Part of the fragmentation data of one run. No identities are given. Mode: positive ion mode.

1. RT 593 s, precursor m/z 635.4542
strong (>30%): 355.2149 337.2064 635.4539
medium (5-30%): 373.2230 633.4178 338.2074 356.2188 321.2383 339.2113 374.2262
weak (<5%): 322.2450 299.2548 335.2550 109.0989 575.4108 357.2220 338.3086 359.2079 281.2426 245.2299

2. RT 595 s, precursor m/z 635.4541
strong (>30%): 355.2151 337.2052 633.4166
medium (5-30%): 635.4514 373.2252 321.2383 338.2091 356.2176 339.2182 357.2231 374.2281
weak (<5%): 322.2442 299.2584 338.3125 335.1891 375.2144 575.4089 353.1950 355.2808 336.2510 335.2514 359.2072

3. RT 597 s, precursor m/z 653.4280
strong (>30%): 371.1876 353.1774 373.1861 355.1785
medium (5-30%): 215.0563 372.1886 354.1799 271.0822 375.1828 321.2350 356.1767 358.2616 391.1981 273.0768 374.1887 651.4238 337.1985 284.0936 299.1136 358.7618 185.0105 357.1741 170.9951 243.0512 299.2550 301.1048 217.0542 289.0929 275.0775 351.1649 187.0256 285.0987 173.0106 198.1246 338.1903 370.1939

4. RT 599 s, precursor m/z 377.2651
strong (>30%): 360.3249
medium (5-30%): 355.2090 361.3239 337.2036 356.2188 121.1025 287.2290 321.2083 163.1499 357.2679 140.9906 128.1082 306.2795 161.1332 278.2448 139.0076 149.1343 339.2164 109.0994 135.1150 358.2833 304.2579 123.1157 154.1207 142.1209 105.0686 119.0845 357.2258 157.0994 292.2687 166.1295 375.2483 107.0844 295.2294 360.3817 178.1284

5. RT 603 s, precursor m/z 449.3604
strong (>30%): 149.0952 191.1050 151.0768 166.0915
medium (5-30%): 165.0898 164.0812 152.0839 150.0968 431.3417 120.0792 189.0967 177.0904 137.0616 135.0822 415.3425 167.0933 192.1085 393.2293 434.2468 217.1247 149.0632 432.3515 215.0320 431.2652 153.0846 412.3316 355.2148 357.2704 203.1115 413.3337 162.1116 337.7448 375.2689 354.1607 177.1575 109.0997

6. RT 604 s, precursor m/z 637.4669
strong (>30%): 355.2138 337.2041 339.2204 373.2252 321.2388 357.2285
medium (5-30%): 356.2196 637.4709 635.4501 338.2101 322.2415 374.2302 634.4319 340.2184 349.2717 343.2247 375.2440 323.2582
weak (<5%): 353.1910 152.0557 359.2155 376.2453 337.3244 621.4865 335.2015 179.1427 167.0682 387.1914 245.2227 564.2715 338.3066 358.2350 361.2347 305.1806 337.2708 271.1086

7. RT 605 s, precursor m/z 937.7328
strong (>30%): 635.4533 637.4687 639.4822 636.4561 355.2142 638.4725 337.2034
medium (5-30%): 373.2254 357.2276 343.2198 339.2155 356.2193 640.4866 338.2078
weak (<5%): 641.4737 374.2285 375.2339 641.3667 344.2211 321.2392 486.3571 340.2226 642.3840 322.2342

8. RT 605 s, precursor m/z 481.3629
strong (>30%): 481.3615 165.0905
medium (5-30%): 397.3076 319.2598 479.3070 381.2714 166.0907 355.2081 479.3399 329.2408 149.0934 189.1194 178.0322 398.3198 191.1869 189.1632 144.0821 175.1184 321.2743 313.2729 321.2315 209.1139 382.2697 185.1025 309.1395 444.3076 397.3502 198.1218 463.3581 310.2182 423.2456 191.1046 205.1241 105.0758 217.1110 383.2611

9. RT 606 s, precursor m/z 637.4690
strong (>30%): 355.2141 337.2036 339.2184 357.2298 373.2250 637.4666
medium (5-30%): 321.2379 635.4425 356.2207 338.2043 340.2209 375.2417 322.2404 343.2182 323.2548 339.2873
weak (<5%): 338.2677 337.0942 374.2255 165.0967 358.2309 329.1782 337.3098 361.2217 361.2697 342.6786 310.9899 95.0865 169.1316 376.2343 470.2701 126.0867 197.1314 265.2521 162.0736 277.1850

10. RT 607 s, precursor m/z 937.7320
strong (>30%): 637.4682 635.4547 355.2136 639.4805 636.4557 337.2047 638.4689
medium (5-30%): 373.2274 640.4841 357.2300 356.2202 343.2200 338.2053 375.2382 374.2284 339.2194
weak (<5%): 321.2316 358.2322 344.2243 299.1372 637.3010 639.4072 635.3740

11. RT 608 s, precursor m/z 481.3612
strong (>30%): 481.3622
medium (5-30%): 166.0958 165.0887 479.3292 319.2590 159.1195 397.3047 337.1999 175.1064 149.0949 107.0886 239.1698 121.1042 464.2987 213.1615 183.0843 329.2486 181.0970 201.1628 464.3545 201.0543 257.0752 233.1084 419.2903 398.3233 339.2222 101.0670 193.1160 381.2851 426.3700 279.1998 255.2228 151.0815 219.1401 259.1805 260.1394

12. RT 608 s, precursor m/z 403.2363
strong (>30%): 373.1882 188.1055 228.1351 403.2346 202.1214 213.1117 174.0899 388.2114 374.1909 173.0828 333.1542 359.1730 189.1104 389.2107
medium (5-30%): 339.2131 347.1769 216.1368 198.0892 214.1210 187.0959 387.2044 345.1569 176.1043 109.1034 175.0954 215.1229 151.0776 307.1503 203.1262 332.1526 201.1143 252.1363 323.2364 144.0913 346.1572 360.2179

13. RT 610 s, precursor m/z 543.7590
strong (>30%): 543.7563 130.0650 530.2597 541.2980
medium (5-30%): 479.7345 456.2400 407.6929 530.7557 351.1543 474.2187 321.2200 337.2014 319.2014 215.1663 416.6771 321.2314 356.2162 528.4153 150.0329 315.6646 473.7281 345.1735 316.1527 402.6885 131.0715 449.2378 312.1245 410.6832 145.0053 203.0856 316.1280 361.2275 153.0906 405.1684 189.1620 531.2503

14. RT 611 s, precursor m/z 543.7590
strong (>30%): 543.7582
medium (5-30%): 473.2247 530.2717 165.0856 541.3303 278.1898 363.1852 130.0667 473.7096 541.3695 245.2197 487.3626 473.7422 430.7125 530.7614 335.0985 479.7519 505.3411 343.2203 149.1275 199.0932 293.1301 529.7454 241.1251 352.7016 359.2125 530.2396 263.0397 282.2075 392.2181 399.7148 407.6841 190.0732 465.7323 534.7553 137.0628

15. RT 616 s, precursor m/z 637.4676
strong (>30%): 355.2144 337.2042 321.2389 357.2284 339.2191
medium (5-30%): 356.2188 637.4679 373.2223 635.4417 338.2103 375.2383 323.2512 322.2424 374.2262 343.2224 337.2636 634.4071 634.4686 211.0610 358.2285 277.1767 353.2028
weak (<5%): 435.1887 361.2352 635.3633 564.2594 339.2815 373.1686 603.4195 361.1991 335.2530 376.2245 168.0977 336.2550 340.2776 621.4506

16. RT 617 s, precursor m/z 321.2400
strong (>30%): 321.2372
medium (5-30%): 135.1178 163.1452 287.1401 205.1898 138.1106 254.1176 180.1021 189.1195 125.0964 113.0555 103.0540 191.1805 167.1424 247.1862 285.1702 130.0595 136.1280 159.1211 97.0978 177.1687 233.1297 153.0956 205.0815 275.1642 91.0529 105.0695 137.1324 151.0292 292.2542 199.1119 265.1192 137.0951 123.0840 267.1597 229.1027

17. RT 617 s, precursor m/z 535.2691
strong (>30%): 535.2687
weak (<5%): 509.2886 476.2558 507.2734 463.2820 477.2598 506.2261 508.2719 510.2905 520.2457 492.2457 464.2848 473.3263 533.3754 447.2141 461.2294 462.2439 522.2552 447.2554

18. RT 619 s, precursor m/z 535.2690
strong (>30%): 535.2689
weak (<5%): 476.2547 507.2726 463.2809 509.2865 477.2559 506.2293 462.2442 464.2849 520.2446 461.2337 475.2507 448.2574 447.2170 508.2754 437.2677 510.2918 522.2592

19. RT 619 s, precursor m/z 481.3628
strong (>30%): 481.3638 179.0695
medium (5-30%): 165.0904 397.3037 479.3434 151.0748 205.1213 180.0736 321.2742 203.1429
weak (<5%): 203.1782 166.0974 109.1042 159.1151 353.2059 189.1608 451.3564 175.1102 143.0881 149.0941 153.0880 229.1201 225.0831 177.0898 163.1460 329.2389 383.3267 299.2331 303.2676 148.0332 313.2691 105.0678 131.0679 206.1171 175.1524 272.2466

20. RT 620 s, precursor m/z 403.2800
strong (>30%): 151.0752
medium (5-30%): 191.1052 152.0805 403.2782 123.0817
weak (<5%): 205.1238 150.0648 105.0721 386.2814 317.1767 343.2624 189.1240 177.0904 161.0999 176.0886 335.1897 161.1310 95.0842 123.1168 185.0821 174.0897 138.0613 175.1147 171.1182

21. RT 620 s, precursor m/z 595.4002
strong (>30%): 317.1774 335.1874
medium (5-30%): 318.1800 336.1905 299.2561 281.2447
weak (<5%): 301.2002 470.2629 345.1809 263.2339 141.1263 253.2508 593.4009 471.2771 165.1273

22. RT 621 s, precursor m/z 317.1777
strong (>30%): 317.1748
medium (5-30%): 95.0883 143.0854 97.9660 279.1322 141.1283 165.0908 171.0324 124.9920 128.9883 107.0856 221.0855 110.9759 218.0921 227.0884 109.1004 169.1623 168.1010 150.0894 135.1179 119.0172
weak (<5%): 137.0249 105.0027 209.0827 131.0910 190.0485 257.1655 189.1764 301.1984 206.0912 149.1356 153.0264 93.0710 122.0762 132.0894 204.0648

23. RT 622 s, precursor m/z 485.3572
strong (>30%): 485.3573
medium (5-30%): 482.3713 321.2758
weak (<5%): 483.3690 189.1618 203.1732 322.2663 201.1644 147.1165 313.2755 159.0894 163.1096 133.0994 247.1723 177.0904 190.0856 357.2194 185.1306 121.1030 223.1649 231.2039 161.1298 107.0839 187.0376 208.0971 175.1470 188.1025 314.2762 398.2990 441.3227 469.3279 95.0907 209.1914 187.1469 235.1729 397.3208

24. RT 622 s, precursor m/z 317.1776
strong (>30%): 317.1776
medium (5-30%): 110.9757 173.0596 261.2092 165.0917 297.1379 97.9694 141.1280 204.0681 234.0924 137.0250 279.2262 135.1165 109.1010 133.1011 279.1195 81.9185 111.9960 172.0450 225.0805 144.0816
weak (<5%): 113.0605 189.1576 106.0083 133.0336 187.1471 245.2276 95.0854 109.0356 171.0334 198.9853 203.0551 181.1584 94.0760 122.0719 150.0911

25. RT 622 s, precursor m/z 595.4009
strong (>30%): 317.1772 335.1890
medium (5-30%): 318.1797 299.2568 281.2464 336.1926 470.2617 253.2505 471.2643
weak (<5%): 345.1776 319.1835 141.1265 263.2344 337.1947 469.2781 507.3513 355.2117 175.1472 151.1098 165.1294 302.2088 318.2310 339.2146

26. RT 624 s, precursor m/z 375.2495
strong (>30%): 375.2488 120.0831 151.0759
medium (5-30%): 109.1001 113.0648 161.1349 321.2533 293.2456 119.0838 373.2711 317.1910 357.2760 147.1136 335.1762 153.1226 160.0857 173.1330 149.1250 95.0884 106.0473 151.9911 103.0560 125.0229 211.0176 231.0587 328.1556 177.0939 313.0849 95.0491 136.0855 149.0984 227.9172 229.0423 202.9919 135.1133 147.0856

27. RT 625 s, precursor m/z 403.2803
strong (>30%): 151.0757 403.2781
medium (5-30%): 191.1078 177.0921 123.0828 317.1722 175.1091 147.1163 152.0802 188.1064 108.0590 161.1307 192.1033 131.0821 200.1115 205.1196
weak (<5%): 95.0857 135.1168 213.1145 327.2176 105.0311 334.1735 91.0558 149.0990 160.0831 180.1767 305.0067 347.1734 122.0675 172.0923 279.1930 109.0734 118.9608 246.1698 355.2100 229.2063

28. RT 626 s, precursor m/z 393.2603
strong (>30%): 393.2590
medium (5-30%): 121.1015 107.0862 133.0988 135.1141 147.1160 163.1462 95.0848 317.1734 149.1346 173.1294 177.0905 203.1757 231.2040 131.0796 135.0452 189.1615 141.0000 269.2240 374.3384 335.1776 175.1521 304.1974 111.0880 229.1960 350.3374 322.2005 257.0361 96.0874 155.0842 327.2320 161.1325 211.1515 245.0907 228.1881 269.1851

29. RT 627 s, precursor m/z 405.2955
strong (>30%): 151.0753
medium (5-30%): 403.2816 191.1081 335.1873 152.0777 405.2917 215.1720 349.1833 122.9619 123.0815 308.2861 147.1137 339.2365 317.1786 336.1921 347.1636 106.0637 138.0264 218.1747 388.1687 173.1278 328.1723 105.0713 144.1056 241.0415 387.2806
weak (<5%): 187.1508 289.1433 294.2793 122.1071 175.1131 362.2853 243.2124 287.2647 203.1479 277.1086

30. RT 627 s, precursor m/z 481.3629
strong (>30%): 481.3625
medium (5-30%): 479.3429 165.0899 397.3090 166.0930 451.3491 177.1310 217.1265
weak (<5%): 463.3566 161.0954 150.1304 223.1650 203.1110 124.0457 147.1166 123.0815 193.0783 207.1414 245.1791 329.2434 453.3619 179.0677 317.1737 177.1641 213.0897 478.3027 203.1450 321.2334 335.2827 338.2094 381.3022 201.1605 271.1413 189.1626 161.1652 337.2671

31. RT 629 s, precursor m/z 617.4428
strong (>30%): 321.2390
medium (5-30%): 322.2425 339.2202 337.2045 355.2137 357.2269
weak (<5%): 317.1772 356.2168 373.2228 540.0067 319.2243

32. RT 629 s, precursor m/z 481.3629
strong (>30%): 481.3626
medium (5-30%): 479.3508 451.3526 165.0907
weak (<5%): 321.2700 259.1589 321.2390 330.2405 452.3512 329.2408 463.3585 190.1666 337.2034 179.0690 180.0966 339.2207 373.2263 175.1486 176.1153 355.2148 149.1336 189.1614 163.1497 277.2104 182.0722 252.1186 315.2262 398.3055 287.2463 337.2656 182.1107 110.9727 132.0845 185.0120 270.1068 155.0108

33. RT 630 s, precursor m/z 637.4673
strong (>30%): 355.2150 337.2057 321.2386 373.2245 338.2028
medium (5-30%): 339.2164 357.2285 356.2145 485.3221 637.4724 335.1534 635.4472 281.0865 193.0866 340.2142 343.2229 231.0912 374.2226 407.2928 301.1938 375.2392 225.0415 226.0391 227.0432 167.0702 358.2624 322.2456 369.1947 186.9842 213.1188 213.0885
weak (<5%): 219.1724 265.0755 635.9148 280.0894 247.2296

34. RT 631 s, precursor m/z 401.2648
strong (>30%): 401.2628
medium (5-30%): 317.1780 135.1175 151.0752 221.1569 117.9619 399.3271 136.0588 109.0690 143.0862 341.2441 175.1135 335.1887 339.2186 374.2276 337.2017 175.1486 136.0810 161.1333 311.2917 174.0902 257.2274 172.9941 293.1812 201.0020 349.2527 145.1045 399.2913 121.1042 228.1307 154.1068 275.1433
weak (<5%): 247.9342 173.0374 311.2180 95.0884

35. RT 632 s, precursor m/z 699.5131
strong (>30%): 401.2650 321.2389
medium (5-30%): 402.2684 322.2410
weak (<5%): 403.2743 341.2447

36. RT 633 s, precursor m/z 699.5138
strong (>30%): 401.2646 321.2390
medium (5-30%): 402.2680 322.2403 403.2740
weak (<5%): 323.2452 405.2929

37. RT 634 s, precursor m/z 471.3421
strong (>30%): 471.3390 469.3299
medium (5-30%): 155.0110 187.1453 119.0851 98.9826 109.1015 303.1962 317.1714 339.2114 335.1856 455.3548 201.1642 409.3407 93.0808 215.1836 217.2011 173.0675 319.2640 138.0961 355.2200 212.0857 168.0933 177.0488 311.1812 267.1557 159.0848 384.1443 202.1760 361.1952 331.2331 334.2753 357.2364 399.3604 452.3475 241.0971

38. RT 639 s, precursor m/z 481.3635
strong (>30%): 481.3619
medium (5-30%): 479.3469 191.1013 397.3038 479.3195 165.0881 321.2728 329.2527
weak (<5%): 166.0943 189.1611 173.1314 357.2094 355.2090 337.2053 241.1158 452.3545 100.1394 333.2139 167.0905 252.1575 142.9940 238.0907 187.0506 367.3180 479.3047 179.0689 261.1901 321.2440 399.3209 226.1601 240.1372 253.1983 259.1736 337.1526 376.2135 95.0849

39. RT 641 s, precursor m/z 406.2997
strong (>30%): 151.0749 406.3009 191.1078 191.1820
medium (5-30%): 317.1832 299.1871 105.0710 243.2125 387.2910 121.1031 203.1768 123.0790 199.1482 109.1035 98.9757 244.1445 170.0101 175.1069 218.1307 305.1251 393.2159 293.1709 177.1363 189.1225 255.2146 136.0903 145.1046 201.1656 206.2002 294.1907 347.2880 124.0856 161.1315 203.1196 221.1954 157.1090

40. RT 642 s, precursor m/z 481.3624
strong (>30%): 481.3633
medium (5-30%): 479.3406 451.3561 321.2722 191.1046 317.2034 384.2955
weak (<5%): 383.2897 463.3466 155.0093 123.1231 165.0909 151.0707 339.2160 399.3202 329.2416 299.2471 300.1917 416.2271 161.1414 211.2258 298.1774 280.1183 119.0858 166.0972 254.0699 152.0753 313.1961 124.0367 203.0997 397.3058 157.1032 191.1832 214.9269 225.0600 291.1706

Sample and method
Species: Homo sapiens
MS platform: maXis
Preparation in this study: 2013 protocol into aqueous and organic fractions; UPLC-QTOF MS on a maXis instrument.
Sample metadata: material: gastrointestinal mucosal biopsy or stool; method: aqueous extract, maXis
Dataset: Human dataset
Accession: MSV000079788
